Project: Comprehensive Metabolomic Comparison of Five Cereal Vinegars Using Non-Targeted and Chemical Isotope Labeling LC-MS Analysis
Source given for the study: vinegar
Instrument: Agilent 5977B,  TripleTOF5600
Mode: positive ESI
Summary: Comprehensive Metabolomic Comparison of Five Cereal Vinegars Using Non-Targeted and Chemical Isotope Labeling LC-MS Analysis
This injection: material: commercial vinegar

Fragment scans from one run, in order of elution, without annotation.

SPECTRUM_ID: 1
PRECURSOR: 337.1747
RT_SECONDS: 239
m/z,Int.
337.1758,1.00
94.0680,0.31
108.0838,0.15
178.0788,0.08
82.0332,0.07
279.0982,0.05
69.0749,0.05
152.1033,0.05
121.0637,0.05
205.0084,0.05
END

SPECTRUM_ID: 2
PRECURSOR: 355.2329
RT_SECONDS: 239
m/z,Int.
86.0973,1.00
266.9960,0.59
242.1465,0.56
199.1775,0.51
199.1919,0.33
222.9343,0.29
250.9527,0.26
227.1855,0.17
209.0727,0.16
73.0491,0.14
END

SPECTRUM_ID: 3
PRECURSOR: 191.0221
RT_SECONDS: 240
m/z,Int.
98.9743,1.00
56.9667,0.54
147.0582,0.39
71.9509,0.35
82.9828,0.34
131.0036,0.29
54.9901,0.24
112.9896,0.17
72.9378,0.15
100.9900,0.14
END

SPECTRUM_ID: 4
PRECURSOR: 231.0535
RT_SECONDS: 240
m/z,Int.
98.9758,1.00
158.0997,0.31
171.0882,0.21
72.0795,0.17
54.9872,0.17
158.9579,0.14
72.9387,0.12
169.0771,0.11
71.9542,0.09
117.9362,0.09
END

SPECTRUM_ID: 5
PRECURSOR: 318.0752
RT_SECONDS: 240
m/z,Int.
173.9635,1.00
114.9477,0.89
185.9991,0.57
72.9371,0.41
158.9411,0.33
142.9552,0.25
129.9710,0.21
70.9592,0.15
131.9513,0.14
142.9831,0.12
END

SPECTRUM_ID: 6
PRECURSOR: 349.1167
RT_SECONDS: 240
m/z,Int.
98.9767,1.00
171.0333,0.47
217.0382,0.46
157.0213,0.32
84.9591,0.29
145.0863,0.17
229.0590,0.12
331.1258,0.11
303.0744,0.11
167.0756,0.08
END

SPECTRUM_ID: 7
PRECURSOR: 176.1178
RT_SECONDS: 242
m/z,Int.
95.0611,1.00
176.1152,0.58
68.0521,0.29
71.9322,0.15
104.0086,0.13
94.0613,0.13
78.9985,0.12
56.9413,0.10
81.0430,0.08
82.0686,0.06
END

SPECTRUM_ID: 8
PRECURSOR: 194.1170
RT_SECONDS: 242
m/z,Int.
107.0464,1.00
135.0419,0.92
120.0853,0.50
77.0364,0.27
101.9495,0.23
72.9379,0.22
51.0274,0.16
62.0164,0.04
END

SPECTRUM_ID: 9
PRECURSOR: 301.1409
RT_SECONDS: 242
m/z,Int.
158.1420,1.00
116.0692,0.75
131.0027,0.74
86.0989,0.69
70.0682,0.67
239.0963,0.61
117.0724,0.48
95.0900,0.39
71.0703,0.34
175.1244,0.26
END

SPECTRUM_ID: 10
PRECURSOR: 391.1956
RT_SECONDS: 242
m/z,Int.
391.1904,1.00
149.0230,0.97
120.0813,0.12
167.0305,0.11
276.1372,0.07
165.0973,0.05
71.0868,0.05
242.0785,0.04
271.1128,0.03
259.0184,0.03
END

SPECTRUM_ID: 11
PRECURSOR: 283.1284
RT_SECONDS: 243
m/z,Int.
125.0704,1.00
195.0750,0.93
70.0669,0.33
153.0638,0.23
265.1096,0.03
72.0873,0.02
END

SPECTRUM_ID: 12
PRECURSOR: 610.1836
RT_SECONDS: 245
m/z,Int.
355.0692,1.00
267.0007,0.91
400.9815,0.90
281.0475,0.55
185.1646,0.45
207.0308,0.39
326.9600,0.35
610.1843,0.34
355.0888,0.28
285.0137,0.28
END

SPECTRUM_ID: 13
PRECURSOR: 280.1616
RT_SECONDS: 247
m/z,Int.
149.0223,1.00
150.0257,0.97
202.0487,0.25
147.0425,0.18
65.0439,0.13
146.0935,0.11
93.0348,0.11
122.0312,0.10
94.0403,0.09
201.0462,0.05
END

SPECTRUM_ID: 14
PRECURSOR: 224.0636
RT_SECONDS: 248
m/z,Int.
208.0329,1.00
192.0019,0.87
177.9883,0.19
190.9929,0.10
165.9856,0.09
164.9835,0.09
163.9730,0.09
56.9674,0.05
90.9065,0.05
191.0073,0.05
END

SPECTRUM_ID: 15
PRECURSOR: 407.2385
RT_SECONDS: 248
m/z,Int.
323.1948,1.00
371.2101,0.48
230.1365,0.41
212.1264,0.24
353.1941,0.22
389.2258,0.19
86.0970,0.15
196.1341,0.14
164.1016,0.12
407.2395,0.09
END

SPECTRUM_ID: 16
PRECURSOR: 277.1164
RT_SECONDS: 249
m/z,Int.
277.1142,1.00
221.0648,0.14
235.1553,0.11
233.0909,0.11
131.0005,0.11
56.9667,0.10
203.1173,0.10
116.0601,0.07
195.0798,0.06
191.0755,0.06
END

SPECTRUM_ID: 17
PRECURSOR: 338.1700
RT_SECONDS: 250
m/z,Int.
241.1061,1.00
100.0758,0.75
120.0816,0.62
294.1455,0.55
173.0901,0.42
203.1003,0.31
74.0582,0.28
150.1299,0.20
84.0458,0.20
145.0908,0.19
END

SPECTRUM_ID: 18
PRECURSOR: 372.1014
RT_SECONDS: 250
m/z,Int.
267.9966,1.00
266.9988,0.56
282.0566,0.39
251.9717,0.31
356.0814,0.30
249.9911,0.30
73.0483,0.28
266.0230,0.27
248.9802,0.20
250.9740,0.17
END

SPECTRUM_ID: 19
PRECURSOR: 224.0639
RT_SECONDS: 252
m/z,Int.
192.0030,1.00
208.0348,0.98
190.0205,0.17
163.9685,0.13
120.0731,0.12
191.0025,0.11
134.0160,0.11
120.0004,0.09
165.9848,0.09
207.0406,0.08
END

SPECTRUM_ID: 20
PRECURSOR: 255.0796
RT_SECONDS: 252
m/z,Int.
227.0867,1.00
70.0678,0.73
84.0462,0.63
183.0603,0.51
255.0796,0.37
125.0708,0.36
112.0246,0.29
169.0496,0.16
139.0803,0.16
193.0903,0.14
END

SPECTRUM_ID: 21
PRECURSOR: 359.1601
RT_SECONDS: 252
m/z,Int.
359.1575,1.00
180.1011,0.14
121.0620,0.10
342.0883,0.08
341.1531,0.06
138.0872,0.05
70.0671,0.03
143.8907,0.03
143.1282,0.03
229.0965,0.03
END

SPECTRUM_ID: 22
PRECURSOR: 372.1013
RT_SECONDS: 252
m/z,Int.
251.9689,1.00
268.0033,0.89
73.0488,0.87
282.0485,0.74
356.0631,0.69
267.9885,0.43
267.0006,0.41
249.9801,0.20
248.9879,0.20
74.0489,0.18
END

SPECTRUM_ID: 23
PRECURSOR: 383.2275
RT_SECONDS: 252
m/z,Int.
213.1236,1.00
70.0640,0.12
70.0718,0.09
140.9853,0.07
143.1105,0.06
116.0728,0.05
130.9990,0.04
86.0972,0.03
END

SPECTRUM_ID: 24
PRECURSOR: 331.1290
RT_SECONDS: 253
m/z,Int.
169.0764,1.00
331.1279,0.81
168.0674,0.15
241.0944,0.14
144.0804,0.13
182.0782,0.09
154.0642,0.09
271.1039,0.07
239.0830,0.06
98.9784,0.05
END

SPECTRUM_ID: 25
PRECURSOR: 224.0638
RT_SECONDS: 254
m/z,Int.
208.0323,1.00
191.9993,0.45
161.9555,0.13
176.9760,0.10
163.9701,0.10
189.9886,0.07
190.9991,0.06
119.9942,0.06
118.9953,0.05
206.1211,0.05
END

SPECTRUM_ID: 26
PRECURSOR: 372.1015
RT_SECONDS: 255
m/z,Int.
268.0004,1.00
356.0755,0.61
251.9650,0.42
266.9980,0.24
73.0486,0.23
249.9820,0.21
74.0521,0.14
266.0299,0.14
250.9704,0.13
129.0545,0.07
END

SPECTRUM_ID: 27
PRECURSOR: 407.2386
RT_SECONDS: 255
m/z,Int.
323.1973,1.00
230.1369,0.58
371.2216,0.39
389.2036,0.34
168.0977,0.28
194.1152,0.22
210.1109,0.20
240.1187,0.19
212.1343,0.18
245.1814,0.14
END

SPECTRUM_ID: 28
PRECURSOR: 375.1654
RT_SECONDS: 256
m/z,Int.
158.0931,1.00
185.1047,0.88
168.0847,0.76
143.0748,0.67
196.0793,0.36
144.0257,0.36
329.1091,0.31
173.0511,0.28
169.9656,0.23
130.0644,0.20
END

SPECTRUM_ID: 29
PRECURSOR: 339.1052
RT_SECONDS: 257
m/z,Int.
177.0635,1.00
131.0008,0.97
281.0738,0.63
265.0957,0.61
263.0775,0.61
140.9819,0.56
217.1502,0.55
177.0482,0.50
298.0630,0.49
263.0569,0.30
END

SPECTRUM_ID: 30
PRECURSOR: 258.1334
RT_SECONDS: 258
m/z,Int.
154.0853,1.00
126.0909,0.52
170.0943,0.16
84.0464,0.11
198.0893,0.10
194.0974,0.10
108.0822,0.07
136.0737,0.04
70.0653,0.03
68.0552,0.03
END
